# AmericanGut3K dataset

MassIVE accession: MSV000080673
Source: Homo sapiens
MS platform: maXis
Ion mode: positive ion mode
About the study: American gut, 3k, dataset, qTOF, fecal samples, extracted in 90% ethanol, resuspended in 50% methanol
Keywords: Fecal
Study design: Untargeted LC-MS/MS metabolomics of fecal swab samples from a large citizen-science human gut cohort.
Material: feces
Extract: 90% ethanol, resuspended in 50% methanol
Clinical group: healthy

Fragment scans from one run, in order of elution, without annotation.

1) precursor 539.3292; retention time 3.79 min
- Large [>25%]: 89.0597; 133.0858; 177.1128
- Medium [5-25%]: 146.0940; 210.1194; 232.1342; 221.1386; 87.0457; 199.1277; 276.1571; 188.1032; 265.1663; 166.0904; 124.0814; 144.0774; 535.3100; 533.6501; 526.3298; 533.9908; 532.0049; 134.0881; 309.1722

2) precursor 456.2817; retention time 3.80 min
- Large [>25%]: 103.0396; 279.1418; 89.0608
- Medium [5-25%]: 169.1217; 431.1408; 240.1167; 393.2489; 456.2773; 235.1316; 191.0881; 403.2620; 124.0809; 318.1312; 432.1589; 88.0588; 405.1640; 125.0974; 140.0803; 407.6963; 421.2464; 198.0929; 247.0124

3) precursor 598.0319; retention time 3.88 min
- Large [>25%]: 133.0869; 89.0600; 177.1127; 221.1373
- Medium [5-25%]: 210.1183; 80.0553; 155.0984; 243.1496; 87.0450; 178.1177; 131.0691; 254.1443; 102.0674; 199.1270; 591.0417; 598.0396; 146.0938; 124.0813; 276.1614; 592.6911; 166.0887; 188.1050

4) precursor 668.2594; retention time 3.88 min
- Large [>25%]: 336.1243; 668.2577
- Medium [5-25%]: 337.1253; 320.0887; 321.0979; 292.0963; 322.1037; 83.0487; 306.0762
- Small [<5%]: 247.1409; 351.2160; 133.0861; 309.1009; 665.3689; 300.8607; 403.2235; 339.1656; 454.7571; 345.2425; 212.1349; 318.0863; 492.7637

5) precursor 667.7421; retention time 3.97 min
- Large [>25%]: 133.0883; 89.0599; 177.1129; 221.1368; 336.1239; 87.0453; 124.0826
- Medium [5-25%]: 337.1295; 243.1528; 155.0998; 146.0984; 320.0907; 266.1707; 666.0532; 664.0967; 321.1016; 265.1654; 117.0941; 123.0821; 219.1226; 131.0678; 665.3419

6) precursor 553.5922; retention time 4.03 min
- Large [>25%]: 89.0598; 133.0869; 177.1113; 221.1404
- Medium [5-25%]: 155.1040; 199.1260; 146.0948; 232.1268; 124.0822; 283.1700; 80.0548; 168.1096; 265.1630; 144.0764; 131.0669; 166.0931; 175.0977; 320.8766; 190.1218; 99.0435; 134.0901; 188.1063

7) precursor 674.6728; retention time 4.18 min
- Large [>25%]: 133.0876; 89.0588; 177.1149; 102.0700
- Medium [5-25%]: 221.1409; 199.1265; 327.1777; 97.0644; 131.0834; 304.1817; 190.1222; 87.0462; 155.0959; 173.0829; 370.8539; 358.2261; 317.7033; 141.0934; 305.8665; 297.1527; 265.1611; 333.7276

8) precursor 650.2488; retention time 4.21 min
- Large [>25%]: 336.1250
- Medium [5-25%]: 650.2446; 337.1227; 321.0987; 320.0892; 278.0804; 133.0890
- Small [<5%]: 89.0622; 155.0989; 195.1037; 292.0969; 411.2365; 335.7146; 306.0753; 166.0904; 242.1511; 528.5812; 405.2220; 322.1001; 151.0762; 441.2795; 153.0912

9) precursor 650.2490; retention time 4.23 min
- Large [>25%]: 336.1231; 337.1289
- Medium [5-25%]: 650.2462; 292.0968; 321.1016; 306.0768; 320.0914; 278.0839
- Small [<5%]: 237.1485; 576.8682; 177.1119; 624.6881; 97.0664; 304.0981; 322.1069; 490.3116; 89.0597; 172.1002; 463.7979; 217.1570; 477.7001; 175.1163

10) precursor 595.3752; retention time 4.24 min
- Large [>25%]: 177.1123; 89.0603; 133.0847; 199.1287; 102.0669; 155.0990; 168.1063; 124.0836
- Medium [5-25%]: 221.1415; 87.0455; 590.3511; 134.0883; 166.0919; 243.1516; 375.1965; 360.7321; 252.1772; 261.1465; 352.2316; 116.0715; 188.1092; 219.1413

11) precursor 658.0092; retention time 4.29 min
- Large [>25%]: 133.0875; 89.0600; 124.0818; 177.1121; 190.1220; 80.0567; 221.1468; 155.1003; 243.1552; 146.0947; 102.0670; 254.1404
- Medium [5-25%]: 131.0653; 198.1350; 123.1205; 265.1565; 232.1313; 485.2685; 375.0714; 493.2860; 175.0975; 178.1225

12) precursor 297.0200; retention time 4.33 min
- Large [>25%]: 297.0179; 143.0378; 154.9899
- Medium [5-25%]: 145.0338; 108.0671; 295.1484; 141.0208
- Small [<5%]: 156.9888; 261.0391; 144.0424; 155.9951; 263.0414; 295.2205; 257.2493; 142.0268; 277.1796; 119.0751; 136.0646; 252.0604

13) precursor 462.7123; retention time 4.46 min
- Large [>25%]: 336.1215
- Medium [5-25%]: 337.1298; 292.0997; 321.0915; 320.0862; 297.1269; 318.0792; 163.0294; 310.1280; 401.0080; 304.0787; 343.2259; 400.2051; 149.0988; 362.1461; 407.2262; 371.1741; 366.2287; 425.1285; 459.4960; 94.0746; 415.1351

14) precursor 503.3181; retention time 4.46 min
- Large [>25%]: 503.3182
- Medium [5-25%]: 336.1158; 109.1014; 463.7630; 248.0732; 337.1292; 133.0926; 188.1056; 280.1823; 121.1051; 270.1513; 501.3265; 213.1351; 279.1647; 336.1604; 145.0979; 233.0730; 312.0712; 320.2667; 269.1463; 227.7817; 241.0538

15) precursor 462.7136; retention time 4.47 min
- Large [>25%]: 336.1239; 337.1248
- Medium [5-25%]: 320.0950; 304.0904; 321.0929; 338.1287; 292.1037; 344.1725; 300.2105; 429.2207; 435.0986; 242.9616; 333.1764; 415.2952; 205.1555; 346.1409; 461.1750
- Small [<5%]: 98.9743; 185.0224; 277.0653; 412.0293; 128.9620

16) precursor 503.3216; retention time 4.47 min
- Large [>25%]: 503.3217
- Medium [5-25%]: 336.1189; 204.0598; 151.1128; 439.3321; 501.3271; 387.1929; 377.1791; 96.0563; 302.1726; 124.0804; 501.3623; 282.0326; 109.1033; 432.2028; 129.0666; 132.8674; 135.1161; 177.1097; 197.1401; 89.0629; 101.0562

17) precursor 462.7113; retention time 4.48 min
- Large [>25%]: 336.1248; 337.1261
- Medium [5-25%]: 321.0985; 320.0934; 292.0957; 278.0818; 306.0814; 322.1028; 126.0913; 297.1203; 254.1794; 417.1626; 389.1357; 304.0978; 462.7104; 333.1804; 269.1625; 212.9967; 245.9967; 169.1304; 259.0799; 325.2033

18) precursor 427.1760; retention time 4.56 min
- Large [>25%]: 355.1196; 427.1787; 284.0327; 299.0587
- Medium [5-25%]: 356.1211; 405.1259; 272.0666; 311.0559; 271.0580; 285.0364; 353.0953; 337.1068; 425.1830; 323.0590; 409.1590; 286.0480; 411.2856; 371.1158; 194.1330; 198.0623; 281.0479; 325.0786

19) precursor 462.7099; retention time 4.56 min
- Large [>25%]: 336.1231
- Medium [5-25%]: 321.0979; 297.1234; 320.0963; 462.7141; 337.1284; 292.0959; 376.1651; 361.1862; 126.0912; 335.1867; 279.0932; 436.2144; 331.1649; 382.1251; 460.1135; 89.0626; 294.1097
- Small [<5%]: 305.9517; 397.2489; 121.0993; 293.1628

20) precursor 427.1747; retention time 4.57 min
- Large [>25%]: 427.1768; 355.1164
- Medium [5-25%]: 299.0581; 356.1204; 409.1649; 271.0624; 337.1052; 285.0345; 297.0383; 284.0343; 353.1058
- Small [<5%]: 272.0699; 256.0400; 325.0776; 337.0709; 228.0386; 411.2892; 372.1156; 269.0410; 371.1197; 225.0294; 298.0378

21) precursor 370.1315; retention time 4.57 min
- Large [>25%]: 342.1358; 327.1083; 370.1346; 312.0865; 278.0833; 293.1095; 294.0741; 343.1467; 212.9848; 229.9319; 267.3369; 297.1080
- Medium [5-25%]: 294.0532; 310.1056; 229.1023; 167.0723; 213.1766; 222.1492; 280.0974; 238.0952; 315.0642; 342.0756

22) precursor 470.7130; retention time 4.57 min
- Large [>25%]: 336.1229
- Medium [5-25%]: 126.0927; 320.0880; 127.0916; 292.0930; 204.1276; 424.1445; 462.1997; 402.1904; 89.0589; 468.2278; 293.1028; 407.1529; 369.7747; 293.9277; 334.1164; 337.1196; 321.1007; 389.1423; 322.1031; 170.1136; 171.0827

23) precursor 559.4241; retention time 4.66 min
- Large [>25%]: 117.0917; 541.3970; 175.1304; 542.4025; 557.3203; 559.4213
- Medium [5-25%]: 133.0813; 142.0279; 351.1784; 482.0542; 233.1794; 543.3990; 485.1091; 373.1559; 122.0925; 166.0923; 299.2220; 80.0563; 157.1330; 333.1931; 164.1010; 176.0342

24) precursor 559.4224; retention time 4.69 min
- Large [>25%]: 541.3973; 175.1343; 233.1767; 133.0879; 117.0901; 124.0794; 89.0620; 80.0557; 87.0443; 178.1127; 557.2762; 99.0563; 177.1156; 559.4174; 422.2503
- Medium [5-25%]: 375.7177; 265.1756; 349.2575; 125.0663; 177.1485; 234.1853; 543.3951

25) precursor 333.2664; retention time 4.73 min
- Large [>25%]: 279.2316; 297.2469
- Medium [5-25%]: 127.1129; 201.1504; 135.1163; 187.1336; 298.2551; 113.0961; 320.0955; 107.0866; 227.2003; 331.2128; 278.0823; 121.1043; 173.1371; 81.0685; 179.1411; 304.1038; 306.0753; 233.2289; 95.0896; 137.1256

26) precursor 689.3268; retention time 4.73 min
- Large [>25%]: 89.0606; 133.0854; 177.1129; 102.0672; 124.0807; 146.0950; 221.1385; 87.0456
- Medium [5-25%]: 243.1513; 199.1245; 80.0554; 155.1009; 178.1170; 355.2479; 309.1921; 117.0915; 131.0700; 212.1345; 219.1249; 175.0993; 168.1041; 232.1306

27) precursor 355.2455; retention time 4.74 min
- Large [>25%]: 355.2419
- Medium [5-25%]: 107.0479; 177.1714; 353.1278; 165.0901; 118.0874; 337.1870; 153.0707; 320.0837; 125.0972; 197.0077; 273.1080; 322.1581; 351.1818; 119.0515; 129.0220; 167.1068; 175.0777; 230.1445; 97.1012; 255.0886; 275.1974

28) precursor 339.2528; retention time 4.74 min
- Large [>25%]: 339.2560; 337.1262
- Medium [5-25%]: 151.1105; 177.1279; 129.0623; 155.0879; 303.2303; 321.2651; 237.0887; 137.0960; 147.1150; 193.1613; 111.0795; 123.0822; 137.1348; 172.1191; 222.1431; 133.0995; 157.1089; 159.1210; 311.0977; 107.0810

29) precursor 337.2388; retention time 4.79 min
- Large [>25%]: 320.0934; 278.0839; 171.1420; 292.1015; 304.0943; 337.2348; 294.1083; 321.0981; 335.2185; 149.1405; 275.0938; 96.0965
- Medium [5-25%]: 204.1192; 166.9835; 318.0847; 170.0849; 306.0732; 326.1712; 209.0841; 194.1115; 253.0129; 279.1603

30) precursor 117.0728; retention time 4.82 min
- Large [>25%]: 115.0575

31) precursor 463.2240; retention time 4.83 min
- Large [>25%]: 336.1230
- Medium [5-25%]: 337.1260; 306.0757; 321.1024; 297.1149; 320.0931; 442.2576; 269.1351; 210.1110; 177.1721; 161.1353; 278.0851; 404.2044; 145.1028; 330.0692; 241.1470; 387.1074
- Small [<5%]: 84.0892; 417.0919; 433.1875; 336.0642; 360.2152

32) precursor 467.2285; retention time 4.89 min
- Large [>25%]: 171.1379
- Medium [5-25%]: 467.2273; 453.3081; 89.0601; 172.1411; 187.1491; 147.1184
- Small [<5%]: 265.1620; 303.2166; 465.2207; 336.1165; 133.0846; 391.0745; 265.1852; 400.2502; 237.0311; 137.0931; 355.1321; 129.0728; 161.1024; 414.0835; 421.1290

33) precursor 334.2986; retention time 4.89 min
- Large [>25%]: 334.2952; 320.0920; 292.0984; 321.1015; 242.2471; 278.0817; 243.2534; 306.0794; 209.0086
- Medium [5-25%]: 272.1615; 307.9770; 280.2402; 202.1034; 189.1600; 195.1343; 315.0830; 137.1283; 153.1260; 273.0804; 303.0557; 318.0696; 181.0515

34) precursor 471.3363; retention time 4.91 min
- Large [>25%]: 171.1389
- Medium [5-25%]: 453.3065; 172.1416; 454.3174
- Small [<5%]: 447.1792; 469.2071; 89.0603; 303.2229; 133.0894; 468.2791

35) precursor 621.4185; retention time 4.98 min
- Large [>25%]: 621.4196
- Medium [5-25%]: 540.0086; 455.9896; 475.9929; 245.9393; 287.9483; 267.9439; 331.9575; 477.9900; 393.9674; 247.9341; 246.9234; 269.9380; 558.0115; 329.9589; 311.9472; 413.9797; 290.9264; 289.9406; 185.9501; 291.9434
- Small [<5%]: 373.9619

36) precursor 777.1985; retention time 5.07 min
- Large [>25%]: 201.0553; 183.0450
- Medium [5-25%]: 202.0585; 184.0483
- Small [<5%]: 155.0500

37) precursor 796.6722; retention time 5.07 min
- Large [>25%]: 223.0372; 411.0849; 201.0551; 183.0443
- Medium [5-25%]: 202.0586; 412.0884; 224.0422
- Small [<5%]: 241.0441; 627.0978; 414.0797; 457.0606; 155.0509; 387.0916; 389.1061; 628.1017; 508.0901; 439.0441; 184.0462; 411.0258; 429.0962; 388.0842; 393.0685

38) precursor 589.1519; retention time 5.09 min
- Large [>25%]: 201.0555; 183.0454
- Medium [5-25%]: 202.0599; 148.1287; 218.1096; 201.1329; 583.0112; 581.9059; 518.8210; 529.9398; 83.0882; 454.7713; 568.1794; 543.5620; 548.2727; 85.0941; 253.1044; 305.2120; 531.2804; 89.0583; 155.0717; 275.1959

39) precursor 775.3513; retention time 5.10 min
- Large [>25%]: 201.0549; 183.0446
- Medium [5-25%]: 202.0577
- Small [<5%]: 155.0502; 387.2522; 184.0491

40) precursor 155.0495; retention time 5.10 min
- Large [>25%]: 155.0505
- Medium [5-25%]: 127.0536
- Small [<5%]: 97.0679; 125.0564

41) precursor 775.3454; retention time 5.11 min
- Large [>25%]: 201.0550; 183.0445
- Medium [5-25%]: 202.0589; 184.0456
- Small [<5%]: 155.0507

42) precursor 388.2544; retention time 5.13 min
- Large [>25%]: 201.0556; 183.0440
- Medium [5-25%]: 155.0500; 388.2582; 202.0559; 199.1479; 371.2594; 325.2596; 189.1308
- Small [<5%]: 184.0465; 230.1612; 123.0813; 283.2167; 175.1482; 323.2322; 369.0734; 145.0698; 369.2464; 325.0865; 133.0983; 385.1275; 147.1067

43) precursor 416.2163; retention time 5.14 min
- Large [>25%]: 119.0858
- Medium [5-25%]: 135.0813; 120.0882; 391.1512
- Small [<5%]: 409.1578; 281.1398; 133.0649; 129.0531; 107.0851; 416.2154

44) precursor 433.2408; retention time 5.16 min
- Large [>25%]: 119.0858; 135.0815; 415.2103
- Medium [5-25%]: 405.1631; 281.1360; 416.2227; 423.1749; 407.1192; 424.1753; 136.0842; 282.1292; 417.2113
- Small [<5%]: 111.0426; 83.0507; 120.0878; 147.0655; 125.1384; 258.9958; 428.1718; 107.0837; 283.1349; 281.0861

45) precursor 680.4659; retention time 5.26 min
- Large [>25%]: 680.4612
- Medium [5-25%]: 177.1063; 335.1687; 357.1446; 648.3403; 353.1767
- Small [<5%]: 259.1872; 409.2311; 210.1193; 484.2806; 429.1092; 336.1822; 459.4971; 637.3118; 522.8278; 378.2238; 155.1070; 239.0961; 271.1450; 420.9320; 523.2906; 156.9782

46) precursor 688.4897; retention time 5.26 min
- Large [>25%]: 357.1480
- Medium [5-25%]: 358.1554; 671.4635; 131.0723; 625.0597; 124.0812; 132.0719; 323.8389; 437.2580; 231.1166; 664.4335; 189.1160; 213.1880; 247.1564; 571.3752; 575.6325; 109.0714; 134.0935; 357.1075; 371.1869; 471.0080; 85.1075

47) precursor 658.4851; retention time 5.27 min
- Large [>25%]: 117.0932; 175.1324
- Medium [5-25%]: 655.3264; 83.0857; 655.2944; 135.0774; 658.4934; 349.2805; 612.4228; 176.1059; 220.1303; 394.1180; 177.0879; 656.2744; 118.0928; 127.0529; 585.4543; 415.2454; 489.2715; 245.1122; 595.3421; 83.0480

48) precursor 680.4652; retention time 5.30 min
- Large [>25%]: 680.4636
- Medium [5-25%]: 335.1609; 353.1735; 331.1895; 585.1746; 672.0168; 149.0616; 667.8509; 423.1740; 569.0287; 91.0552; 175.1609; 428.2343; 584.3539; 147.0784; 191.1877; 246.1615; 505.3378; 677.4072
- Small [<5%]: 281.1522; 471.7385; 89.0605

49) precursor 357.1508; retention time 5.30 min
- Large [>25%]: 357.1520
- Medium [5-25%]: 154.1323; 149.1315; 279.1518; 81.0718; 333.1989; 280.1188; 151.1077; 181.1201; 164.9928; 133.0985; 327.1904; 331.1938; 277.0072; 208.1116; 260.2162

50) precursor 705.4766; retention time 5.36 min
- Large [>25%]: 357.2801; 358.2790
- Medium [5-25%]: 339.2734; 423.1667; 373.2888; 387.1501; 359.2741; 133.0838; 195.1407; 703.4136; 601.8596; 239.1644; 261.1696; 390.1936; 225.1721; 645.3965; 647.4022; 139.0742; 185.0246; 532.7440; 593.2649; 295.1938

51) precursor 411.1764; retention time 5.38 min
- Large [>25%]: 355.1195; 411.1807
- Medium [5-25%]: 299.0566; 284.0323; 409.2204; 356.1226; 353.1000; 349.1982; 335.0898; 285.0388; 320.0685; 297.0420; 241.0503; 405.1646; 231.1758; 289.1802; 308.0690; 337.1117; 243.0692
- Small [<5%]: 337.0761; 271.0587; 307.0593

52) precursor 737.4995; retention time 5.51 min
- Large [>25%]: 737.5088
- Medium [5-25%]: 297.1841; 207.1128; 357.2087; 437.1942; 679.3031; 241.1752; 119.0812; 734.5393; 427.7730; 701.7193; 527.7701; 704.4681; 735.4955; 159.1168; 83.0889; 298.1830; 681.3409; 102.0683; 153.1023; 225.1698; 572.7996

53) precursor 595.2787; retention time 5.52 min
- Large [>25%]: 595.2740
- Medium [5-25%]: 584.3351; 535.2407; 416.2229; 133.0862; 171.0199; 475.2217; 383.1537; 584.8506; 336.1134; 558.3049; 161.1219; 495.3714; 593.3068; 81.0276; 511.3529; 121.0630; 479.9482; 85.0670; 275.2198; 355.1887; 185.1185

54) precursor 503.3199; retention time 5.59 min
- Large [>25%]: 503.3204
- Medium [5-25%]: 201.1641
- Small [<5%]: 199.1763; 81.0695; 440.1567; 121.1046; 261.1720; 433.2073; 456.2258; 95.0880; 159.1135; 134.1087; 231.2103; 406.2537; 415.1352; 261.1396; 435.1537; 229.7625; 227.1827; 419.4052; 501.3038; 177.1204

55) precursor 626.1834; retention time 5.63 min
- Large [>25%]: 623.0304
- Medium [5-25%]: 199.1702; 624.0376; 207.0681; 133.0865; 247.9285; 429.1113; 541.0125; 622.0309; 245.9407; 623.3075; 269.9425
- Small [<5%]: 330.9573; 287.9462; 413.9758; 243.9433; 163.0349; 478.9850; 292.9287; 559.0099; 591.1398; 237.0754

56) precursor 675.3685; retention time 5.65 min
- Large [>25%]: 349.1811; 199.1690; 367.1935; 299.1984; 200.1743; 350.1790
- Medium [5-25%]: 177.1140; 117.0766; 225.1629; 628.5856; 600.2876; 119.0891; 214.1317; 124.0799; 133.0829; 237.1509; 411.9135; 624.6897; 219.0048; 145.1042; 239.1456; 665.3822

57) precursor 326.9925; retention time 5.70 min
- Large [>25%]: 326.9970; 154.9901; 91.0530
- Medium [5-25%]: 267.1949; 291.0706; 175.0093; 205.2069; 307.2320; 155.9993; 127.0159; 156.9884; 158.0043; 289.2130; 121.1023; 269.2119; 310.2254; 99.0760; 137.1297; 159.0105; 251.1842; 325.1812; 95.0160

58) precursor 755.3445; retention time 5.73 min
- Large [>25%]: 753.3672; 755.3370
- Medium [5-25%]: 695.3375; 693.3550; 573.2978; 731.3285; 253.1993; 89.0582; 515.2600; 635.3163; 752.4002; 575.2734; 640.4355; 188.1019; 696.3662; 399.2523; 393.2484; 133.0847; 339.2544; 513.2822; 127.1506; 514.7967

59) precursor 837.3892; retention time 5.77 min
- Large [>25%]: 837.3887; 89.0598; 777.3797
- Medium [5-25%]: 453.2862; 131.0776; 133.0882; 717.3470; 757.3964; 835.0461; 121.0989; 502.2315; 779.3793; 491.3100; 498.2333; 107.0835; 273.2040; 638.3992; 253.1660; 413.1553; 157.1037; 172.1192; 661.3992

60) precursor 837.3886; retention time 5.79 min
- Large [>25%]: 837.3912; 155.0712
- Medium [5-25%]: 185.1326; 777.3729; 177.1198; 131.0732; 199.1488; 232.1290; 159.1202; 779.3707; 411.2083; 719.3788; 123.0841; 737.5046; 133.1010; 156.0894; 336.2408; 475.3088; 255.0709; 575.3345; 751.3074; 822.4825

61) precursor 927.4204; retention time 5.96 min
- Large [>25%]: 925.4342; 927.4172; 865.4117; 924.4297; 923.4426
- Medium [5-25%]: 625.3268; 867.4066; 565.3145; 807.3665; 181.1015; 169.0992; 827.5659; 133.0841; 253.1968; 187.1651; 327.1914; 925.5363; 825.5544; 652.7239; 197.1347; 211.1517; 532.3235

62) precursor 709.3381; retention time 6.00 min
- Large [>25%]: 709.3465; 133.0867; 649.3208
- Medium [5-25%]: 589.3040; 529.2795; 409.2375; 177.1131; 363.2027; 133.0642; 469.2741; 650.3358; 707.4330; 199.1463; 211.1488; 277.1335; 706.4680; 121.1015; 591.3604; 591.7015; 159.1140; 171.1036; 443.4103

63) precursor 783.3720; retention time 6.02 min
- Large [>25%]: 783.3809; 781.3943; 779.3799; 133.0841; 719.3669; 723.3860; 780.3873; 87.0440
- Medium [5-25%]: 661.3535; 603.3137; 665.3340; 119.0877; 134.0911; 601.3324; 175.0927; 781.5038; 663.3392; 721.3864; 541.3467; 543.3129; 720.3480; 772.9924
